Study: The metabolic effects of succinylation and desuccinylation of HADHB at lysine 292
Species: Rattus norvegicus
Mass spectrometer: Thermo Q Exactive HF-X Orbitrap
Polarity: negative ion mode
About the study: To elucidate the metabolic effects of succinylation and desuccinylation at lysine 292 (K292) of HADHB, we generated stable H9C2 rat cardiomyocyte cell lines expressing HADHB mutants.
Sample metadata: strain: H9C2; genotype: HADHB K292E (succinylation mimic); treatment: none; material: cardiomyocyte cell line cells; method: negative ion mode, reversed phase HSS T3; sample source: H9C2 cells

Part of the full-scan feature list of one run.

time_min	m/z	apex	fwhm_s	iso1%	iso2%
4.74	478.1677	6.2e5	4	-	-
4.74	108.9008	5.3e5	16	-	-
4.75	281.1395	3.7e6	10	20	-
4.75	211.1327	1.9e6	6	-	-
4.75	229.1433	1.6e6	6	-	-
4.75	240.0803	4.7e5	4	-	-
4.76	340.1221	2.7e6	10	-	-
4.76	277.1075	2.4e6	7	-	-
4.76	273.1332	1.0e6	4	-	-
4.76	273.4744	6.7e5	4	-	-
4.76	158.1256	5.8e5	10	-	-
4.76	524.9291	5.1e5	4	-	-
4.76	194.9877	4.6e5	34	-	-
4.77	180.0297	2.7e6	4	-	-
4.77	99.0078	1.3e6	80	-	-
4.77	123.0077	5.5e5	37	-	-
4.77	236.0777	4.5e5	7	-	-
4.79	187.1335	3.6e6	5	12	-
4.79	171.0269	1.3e6	82	-	-
4.79	153.0910	7.2e5	14	-	-
4.79	239.0902	6.1e5	20	-	-
4.79	345.2273	6.0e5	6	-	-
4.79	143.0203	4.9e5	18	-	-
4.79	136.0985	4.7e5	13	-	-
4.80	279.1241	2.3e6	7	-	-
4.80	193.0898	7.6e5	9	-	-
4.80	342.1472	7.5e5	8	-	-
4.80	177.0911	4.9e5	5	-	-
4.80	215.0321	4.7e5	18	-	-
4.81	492.1239	3.7e6	4	24	-
4.81	300.0262	8.4e5	8	-	-
4.81	460.2114	8.3e5	10	-	-
4.81	97.0284	6.8e5	37	-	-
4.82	285.0337	3.1e6	4	-	-
4.82	232.9739	2.4e6	101	-	-
4.82	223.0815	1.6e6	4	-	-
4.82	259.1124	1.2e6	7	-	-
4.82	96.9755	6.9e5	7	-	-
4.82	282.2515	4.5e5	4	-	-
4.84	294.4798	9.9e5	25	-	-
4.84	159.0289	8.6e5	75	-	-
4.84	260.1049	8.1e5	13	-	-
4.84	236.0952	7.8e5	9	-	-
4.84	155.1066	5.0e5	17	-	-
4.84	94.9893	4.7e5	7	-	-
4.85	287.1393	2.9e6	5	-	-
4.85	572.2122	9.0e5	7	-	-
4.85	401.0925	6.9e5	6	-	-
4.85	283.1547	6.1e5	5	-	-
4.85	259.1547	5.5e5	10	-	-
4.85	505.9876	5.5e5	33	-	-
4.85	301.0223	4.9e5	6	-	-
4.86	193.0984	2.0e6	11	-	-
4.86	184.1040	1.1e6	6	-	-
4.86	302.1068	1.0e6	6	-	-
4.86	261.9608	6.1e5	12	-	-
4.86	140.0342	5.7e5	31	-	-
4.86	156.0657	5.6e5	34	-	-
4.87	253.1436	4.3e6	5	-	-
4.87	186.1659	2.0e6	5	-	-
4.87	154.0913	1.4e6	4	-	-
4.87	207.1406	1.1e6	5	-	-
4.87	247.0972	9.5e5	10	-	-
4.87	158.0812	8.3e5	43	-	-
4.87	112.9982	6.6e5	74	-	-
4.87	135.0494	6.3e5	40	-	-
4.87	152.0029	5.7e5	5	-	-
4.89	251.0918	5.3e5	5	-	-
4.89	112.0392	5.0e5	61	-	-
4.89	97.0647	4.8e5	49	-	-
4.90	166.0134	3.1e6	6	-	-
4.90	299.0958	1.3e6	10	-	-
4.90	278.1428	1.2e6	4	-	-
4.90	96.9625	7.0e5	20	-	-
4.90	108.0443	5.2e5	30	-	-
4.90	174.9458	5.0e5	55	-	-
4.90	257.2388	4.6e5	10	-	-
4.91	213.1124	2.9e6	8	-	-
4.91	197.0796	1.7e6	4	-	-
4.91	361.0417	1.7e6	10	29	-
4.91	169.1223	5.5e5	15	-	-
4.91	269.1756	5.5e5	10	-	-
4.92	246.1699	5.8e6	4	-	-
4.92	147.0437	4.7e6	4	-	-
4.92	353.0481	2.0e6	16	-	-
4.92	149.9946	1.2e6	5	-	-
4.92	317.1536	1.1e6	4	-	-
4.92	230.1219	8.8e5	6	-	-
4.92	222.1257	8.6e5	4	-	-
4.92	274.2016	8.2e5	4	-	-
4.92	334.5756	6.8e5	10	-	-
4.92	394.1319	6.8e5	8	-	-
4.92	241.1077	5.3e5	14	-	-
4.92	224.1227	4.7e5	3	-	-
4.94	556.2304	4.9e6	3	27	-
4.94	156.9900	1.9e6	103	-	-
4.94	159.0650	9.3e5	77	-	-
4.94	345.2264	5.1e5	8	-	-
4.94	289.0088	5.0e5	10	-	-
4.94	80.9643	4.9e5	7	-	-
4.94	188.1005	4.6e5	6	-	-
4.95	370.1679	1.4e6	4	-	-
4.95	308.1637	1.0e6	3	-	-
4.95	125.0595	7.4e5	9	-	-
4.95	442.1626	5.4e5	6	-	-
4.96	283.1368	1.6e6	4	-	-
4.96	568.1781	9.8e5	4	-	-
4.96	109.0285	5.5e5	24	-	-
4.96	502.1130	5.3e5	5	-	-
4.96	212.9096	4.6e5	16	-	-
4.97	178.0862	1.3e6	4	-	-
4.97	338.0477	5.4e5	13	-	-
4.97	213.1853	5.3e5	71	-	-
4.98	167.0703	1.7e6	4	-	-
4.98	544.1771	1.6e6	4	-	-
4.98	223.0184	1.3e6	32	-	-
4.98	330.1742	1.0e6	6	-	-
4.98	359.1652	8.2e5	5	-	-
4.98	524.9291	6.6e5	25	-	-
5.00	616.2931	1.5e6	7	-	-
5.00	192.9575	7.9e5	13	-	-
5.00	491.7412	7.3e5	4	-	-
5.00	176.0916	6.0e5	46	-	-
5.01	558.2279	3.2e6	10	36	-
5.01	279.1217	1.9e6	8	-	-
5.01	85.0283	8.7e5	74	-	-
5.01	478.1681	6.0e5	11	-	-
5.02	211.0962	1.7e6	9	-	-
5.02	158.0600	1.1e6	19	-	-
5.02	243.1236	8.2e5	8	-	-
5.02	308.1512	7.7e5	4	-	-
5.02	94.9893	5.2e5	5	-	-
5.02	209.0663	4.9e5	19	-	-
5.02	136.0984	4.6e5	9	-	-
5.04	167.1068	6.4e5	10	-	-
5.05	269.0880	1.2e6	14	-	-
5.05	163.0918	9.0e5	18	-	-
5.05	586.2409	6.9e5	3	-	-
5.05	199.1234	5.2e5	8	-	-
5.05	169.0498	4.8e5	26	-	-
5.06	192.9445	2.4e6	4	-	-
5.06	160.0517	2.2e6	5	-	-
5.06	148.0152	1.5e6	4	-	-
5.06	257.0583	1.5e6	4	-	-
5.06	165.0546	1.1e6	5	-	-
5.06	151.0506	9.9e5	6	-	-
5.06	357.2221	8.2e5	5	-	-
5.06	159.0443	6.2e5	4	-	-
5.06	316.1583	5.1e5	6	-	-
5.06	110.8979	4.8e5	14	-	-
5.07	195.1016	5.2e6	5	11	-
5.07	127.0753	2.8e6	5	-	-
5.07	287.1504	2.3e6	6	-	-
5.07	193.0495	1.6e6	6	-	-
5.07	301.0694	1.5e6	9	-	-
5.07	96.9655	1.3e6	13	-	-
5.07	237.1110	1.3e6	4	-	-
5.07	262.1706	1.1e6	4	-	-
5.07	153.1274	6.8e5	6	-	-
5.07	289.1009	6.0e5	6	-	-
5.07	181.0859	5.9e5	51	-	-
5.07	263.8765	5.7e5	6	-	-
5.07	416.1844	5.3e5	6	-	-
5.07	265.8747	5.0e5	5	-	-
5.07	136.8617	5.0e5	59	-	-
5.07	88.9870	4.9e5	24	-	-
5.07	128.0283	4.5e5	18	-	-
5.09	299.0254	1.1e6	4	-	-
5.09	171.0655	1.0e6	76	-	-
5.09	134.0057	9.1e5	4	-	-
5.09	191.0708	7.5e5	11	-	-
5.09	450.2062	7.0e5	4	-	-
5.09	486.2278	4.9e5	3	-	-
5.10	386.2111	3.3e6	5	21	-
5.10	164.0168	2.2e6	4	-	-
5.10	377.0361	1.5e6	11	-	-
5.10	106.9796	1.2e6	32	-	-
5.10	490.2203	9.8e5	4	-	-
5.10	195.0651	9.6e5	6	-	-
5.10	285.1705	4.8e5	10	-	-
5.11	524.2457	3.9e6	4	27	-
5.11	348.1435	3.0e6	4	-	-
5.11	187.1334	2.1e6	6	-	-
5.11	212.9270	7.1e5	56	-	-
5.11	201.0244	7.0e5	65	-	-
5.11	345.1480	4.5e5	4	-	-
5.12	306.0764	3.4e6	8	-	-
5.12	154.9895	3.0e6	4	-	-
5.12	139.0754	1.9e6	4	-	-
5.12	502.1123	1.6e6	4	-	-
5.12	253.0531	1.6e6	5	-	-
5.12	210.9301	1.0e6	69	-	-
5.12	251.1643	8.7e5	4	-	-
5.12	339.1810	6.3e5	19	-	-
5.12	273.4741	4.5e5	5	-	-
5.13	265.1072	1.6e6	6	-	-
5.13	702.2466	5.8e5	4	-	-
5.13	289.0088	5.2e5	5	-	-
5.15	250.1441	1.0e6	59	-	-
5.15	127.1119	9.6e5	5	-	-
